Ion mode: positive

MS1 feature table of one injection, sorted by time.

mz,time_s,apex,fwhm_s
247.063,51,2.1e1,3
111.044,55,3.0e1,3
713.204,56,3.8e1,3
883.773,56,3.7e1,2
102.054,56,1.4e1,7
143.037,56,1.3e1,3
1080.283,57,3.6e1,2
306.138,57,2.4e1,4
525.674,57,3.0e1,4
115.045,57,2.7e1,4
559.099,57,2.0e1,3
736.167,57,1.3e1,3
134.045,58,3.6e1,7
294.012,58,1.8e1,3
305.140,58,1.4e1,3
455.114,58,1.6e1,4
455.017,59,1.5e1,3
210.941,60,2.0e1,6
157.014,60,2.4e1,10
533.060,61,2.1e1,4
138.057,61,2.0e1,4
499.125,61,2.3e1,3
258.113,61,9.1e0,5
229.023,61,5.1e0,3
315.919,62,1.0e1,4
116.068,62,6.3e0,3
518.026,62,5.1e0,5
185.014,63,2.7e1,5
113.965,63,1.4e1,7
129.020,63,1.1e1,4
205.953,64,2.5e1,6
147.077,64,2.3e1,4
104.069,64,5.4e0,6
138.059,65,1.9e1,3
139.040,65,1.2e1,3
130.975,66,7.3e0,5
171.031,66,5.1e0,3
118.089,67,3.5e1,9
189.039,67,1.5e1,8
261.063,67,1.3e1,4
286.926,67,9.1e0,3
513.004,67,7.7e0,5
497.025,68,8.1e0,3
325.050,68,3.2e1,5
148.063,70,3.1e1,10
161.099,70,7.5e0,4
455.086,70,7.1e0,5
305.143,70,6.1e0,4
113.969,72,2.5e1,5
130.054,73,3.0e1,10
158.966,73,2.4e1,3
143.035,73,6.1e0,6
113.966,73,2.3e1,11
127.039,73,1.4e1,7
134.053,73,9.1e0,5
129.010,73,8.1e0,4
117.941,73,6.1e0,4
144.980,73,5.1e0,3
276.004,74,2.2e1,4
145.051,74,7.1e0,6
149.950,74,4.1e0,3
141.964,75,3.8e1,7
143.963,75,1.2e1,5
102.051,75,4.1e0,4
152.061,75,2.1e1,7
247.050,75,1.6e1,3
346.960,75,8.1e0,4
128.955,76,2.1e1,8
202.959,76,9.1e0,7
368.020,76,4.1e0,4
169.993,77,1.5e1,4
129.018,77,1.0e1,6
136.062,78,3.0e1,5
157.019,78,1.9e1,5
189.044,78,1.5e1,10
115.041,78,1.8e1,8
101.025,78,1.5e1,4
128.035,79,7.1e0,4
133.050,79,4.1e0,6
130.970,79,2.2e1,8
338.096,79,9.1e0,2
124.043,80,1.3e1,3
113.969,81,2.4e1,9
143.034,81,1.8e1,6
125.028,82,1.4e1,5
123.009,82,4.1e0,3
114.972,82,1.0e1,15
287.973,82,8.1e0,4
145.931,83,6.1e0,4
134.039,83,6.1e0,4
163.960,83,4.1e0,3
252.433,83,2.0e0,4
128.952,83,2.2e1,12
331.967,83,4.1e0,4
405.990,84,7.1e0,3
257.566,84,3.0e0,5
386.930,84,3.0e0,4
104.056,84,2.4e1,6
161.043,84,6.1e0,6
126.958,84,3.0e0,3
292.983,84,3.0e0,5
173.016,84,2.0e0,6
158.963,85,2.7e1,4
361.957,85,5.1e0,5
378.992,85,3.0e0,5
335.090,85,3.0e0,4
229.047,85,2.0e0,4
130.050,85,1.4e1,4
191.019,85,9.6e0,4
349.983,85,6.1e0,3
259.983,85,5.1e0,3
356.931,85,5.1e0,3
264.995,85,3.0e0,4
454.981,85,2.0e0,2
102.056,86,8.1e0,6
113.963,86,1.9e1,3
143.959,86,1.0e1,4
297.084,87,6.1e0,5
158.965,87,3.0e1,7
153.963,87,3.0e0,3
338.179,89,1.5e1,5
846.016,89,4.1e0,4
125.027,89,3.0e1,4
247.138,89,1.9e1,3
589.053,89,6.1e0,5
291.087,89,3.1e0,3
406.154,90,3.6e1,3
338.090,90,3.1e1,6
175.028,90,3.0e1,4
130.053,90,2.2e1,3
130.017,90,1.4e1,5
202.965,90,1.0e1,6
106.055,90,6.1e0,4
409.021,91,3.5e1,4
215.021,91,3.2e1,5
147.029,91,2.9e1,4
187.107,91,1.1e1,6
230.169,91,5.1e0,5
385.077,91,5.9e0,5
229.160,92,3.8e1,3
188.085,92,8.6e0,4
204.953,92,4.1e0,3
346.136,93,1.1e1,4
245.953,93,6.1e0,5
110.012,94,3.0e0,5
130.970,94,2.8e1,15
381.098,94,1.2e1,6
153.042,94,7.6e0,5
227.940,94,4.1e0,3
186.957,95,1.9e1,4
130.051,96,3.5e1,5
115.040,96,4.1e0,6
155.002,97,5.1e0,5
139.990,97,4.2e0,3
118.944,97,4.1e0,5
113.966,97,2.5e1,11
254.996,97,6.6e0,3
400.875,97,2.0e0,5
115.964,98,7.7e0,2
104.108,99,8.9e0,6
349.968,99,3.0e0,6
102.100,100,4.1e0,7
137.966,100,3.0e0,4
121.067,100,2.0e1,5
104.114,101,7.1e0,5
182.976,101,5.5e0,4
643.191,102,3.3e1,6
143.042,102,8.1e0,4
102.093,102,7.9e0,4
145.968,102,4.1e0,5
166.066,104,2.0e1,4
139.962,104,7.1e0,6
186.963,104,1.7e1,3
348.067,104,5.1e0,4
182.081,105,1.9e1,5
143.963,105,1.5e1,11
102.008,105,4.1e0,4
128.957,106,3.1e1,15
190.069,107,8.3e0,3
163.944,107,7.1e0,5
145.943,108,2.0e1,5
135.949,108,8.1e0,3
439.100,108,4.1e0,4
106.046,108,2.0e0,6
117.939,108,1.0e1,6
189.038,108,4.1e0,4
241.884,108,3.0e0,4
696.101,109,1.4e1,3
313.564,109,1.0e1,4
151.956,109,3.0e0,5
104.108,109,6.1e0,3
290.586,109,5.1e0,4
113.964,110,2.8e1,7
102.093,110,6.9e0,7
292.033,110,5.0e0,3
361.003,112,1.8e1,5
158.002,112,1.1e1,7
356.085,112,9.1e0,4
115.962,112,6.6e0,4
485.118,112,2.5e1,5
137.976,112,2.0e0,5
666.066,113,3.7e1,5
119.050,113,3.3e1,3
538.138,113,3.1e1,2
334.039,113,1.0e1,3
217.954,113,2.6e1,4
171.991,113,9.0e0,4
152.061,114,2.6e1,3
408.995,114,1.9e1,4
113.968,115,3.5e1,12
230.989,116,6.1e0,3
102.091,116,3.0e0,4
421.859,117,2.0e0,2
114.972,117,1.1e1,4
666.071,117,4.1e0,6
116.070,118,5.1e0,2
112.018,118,3.0e0,4
137.064,119,1.5e1,3
111.029,119,8.1e0,6
102.011,119,4.9e0,7
128.954,120,3.2e1,8
169.980,120,4.1e0,5
270.929,120,2.0e0,5
186.961,121,1.4e1,3
148.065,121,4.1e0,5
127.050,121,3.0e0,4
111.988,121,6.2e0,3
102.096,121,6.1e0,3
117.938,121,6.1e0,7
242.158,121,4.1e0,3
230.166,121,3.0e0,6
141.061,122,4.1e0,3
116.079,122,1.4e1,5
398.193,123,6.1e0,3
159.973,123,6.1e0,5
142.971,124,6.6e0,3
281.068,124,5.1e0,4
102.092,125,7.1e0,4
111.987,125,1.2e1,3
111.021,126,1.0e1,5
241.883,126,4.1e0,4
110.016,126,4.1e0,4
137.961,126,3.0e0,5
143.966,126,1.2e1,3
156.968,127,6.1e0,6
133.067,127,3.0e0,4
130.969,127,3.2e1,20
171.037,128,7.2e0,3
100.508,128,9.1e0,5
149.954,128,4.1e0,6
102.097,130,5.1e0,4
128.956,131,3.2e1,20
261.148,131,3.8e1,4
102.021,131,6.1e0,4
166.089,132,3.7e0,5
186.958,132,2.4e1,2
158.003,132,1.3e1,5
145.932,132,1.0e1,4
241.163,132,7.1e0,4
114.971,133,1.5e1,4
102.014,134,4.6e0,5
323.057,134,2.0e0,5
111.023,134,1.2e1,5
154.991,134,8.1e0,4
116.974,134,4.1e0,2
149.950,135,4.1e0,4
137.980,135,3.0e0,5
202.956,135,4.1e0,3
538.127,137,1.9e1,4
117.931,137,6.1e0,3
109.031,139,8.1e0,4
115.961,139,6.7e0,5
120.083,139,6.1e0,4
104.111,139,3.0e0,3
189.128,140,1.6e1,2
506.118,140,2.0e0,5
158.007,141,1.3e1,4
140.990,141,3.0e0,4
145.938,141,1.2e1,3
268.109,141,6.1e0,2
117.964,141,5.2e0,3
112.961,142,9.1e0,5
102.093,142,6.1e0,3
271.082,143,1.4e1,5
314.189,143,1.1e1,2
102.014,144,6.1e0,5
130.007,144,5.1e0,4
128.956,144,3.8e1,4
113.964,144,3.7e1,4
111.020,144,1.4e1,7
114.972,144,1.2e1,3
179.049,144,7.9e0,8
102.095,145,7.1e0,3
117.932,145,7.1e0,5
125.966,145,5.1e0,3
128.032,145,2.0e0,6
111.987,146,1.4e1,3
169.978,146,1.0e1,4
143.962,147,1.5e1,5
281.052,147,4.3e0,4
126.958,147,4.1e0,5
149.964,148,6.3e0,3
112.963,148,8.1e0,5
139.969,149,8.1e0,5
193.925,149,4.1e0,2
111.020,150,1.6e1,3
143.038,150,4.1e0,3
186.960,150,2.3e1,5
112.020,152,9.1e0,10
103.057,153,2.3e1,3
168.093,153,7.7e0,4
149.063,153,2.5e1,3
452.177,153,1.7e1,2
107.049,153,1.1e1,3
106.997,153,2.0e0,3
140.978,154,7.1e0,5
179.073,155,1.4e1,3
135.070,155,5.1e0,4
137.063,155,2.9e1,2
182.985,155,1.0e1,7
219.141,155,8.1e0,2
169.979,155,8.1e0,4
101.048,155,3.0e0,4
123.042,156,3.0e0,6
156.968,156,8.1e0,5
171.152,156,2.0e0,5
115.969,157,1.4e1,6
141.965,157,3.8e1,4
149.951,157,4.1e0,5
143.135,157,4.1e0,5
149.026,157,2.0e0,5
295.129,158,8.9e0,3
114.979,158,8.1e0,4
384.011,158,1.2e1,4
114.969,159,1.1e1,7
373.026,159,2.0e0,6
111.021,159,2.1e1,13
143.958,159,8.6e0,4
139.026,159,6.1e0,3
203.137,160,1.8e1,5
433.194,160,1.2e1,4
227.104,160,1.0e1,5
111.987,162,8.1e0,2
221.127,162,3.5e1,3
405.141,163,9.1e0,4
100.510,163,9.1e0,7
149.960,164,6.1e0,5
125.993,164,2.0e0,5
128.952,165,2.9e1,4
112.961,165,7.1e0,2
102.091,165,5.9e0,7
236.949,165,4.1e0,8
116.072,166,4.1e0,4
116.976,166,3.0e0,4
308.088,167,3.1e1,3
260.167,167,2.3e1,3
111.981,167,9.3e0,4
169.992,167,8.1e0,5
145.935,167,1.4e1,5
110.020,168,8.1e0,3
171.993,168,6.3e0,9
477.229,168,3.0e0,5
129.960,168,2.0e0,2
111.025,170,2.3e1,4
182.968,170,1.1e1,4
156.972,170,7.1e0,5
418.238,170,2.0e0,5
100.515,170,4.1e0,7
221.088,171,3.0e0,6
233.153,171,3.7e1,2
186.962,171,2.8e1,9
112.022,171,9.1e0,5
102.022,171,7.1e0,7
117.104,172,2.0e0,6
115.967,173,6.8e0,5
505.223,173,3.0e0,2
110.024,173,7.1e0,6
159.963,173,5.1e0,3
347.203,173,5.1e0,3
183.078,173,2.0e0,5
179.127,174,3.0e0,3
112.964,175,1.1e1,8
158.009,176,1.2e1,3
115.969,176,9.3e0,4
130.011,177,9.1e0,4
139.996,178,4.1e0,5
102.013,179,9.1e0,3
206.058,179,2.0e0,5
141.960,180,3.6e1,10
102.095,180,6.1e0,8
461.214,180,4.1e0,2
156.976,180,8.1e0,8
149.027,180,3.0e0,6
111.982,181,1.2e1,7
229.163,181,1.0e1,5
112.954,182,7.1e0,5
102.019,183,1.2e1,3
186.963,183,2.4e1,11
110.018,183,1.0e1,8
139.029,183,5.1e0,7
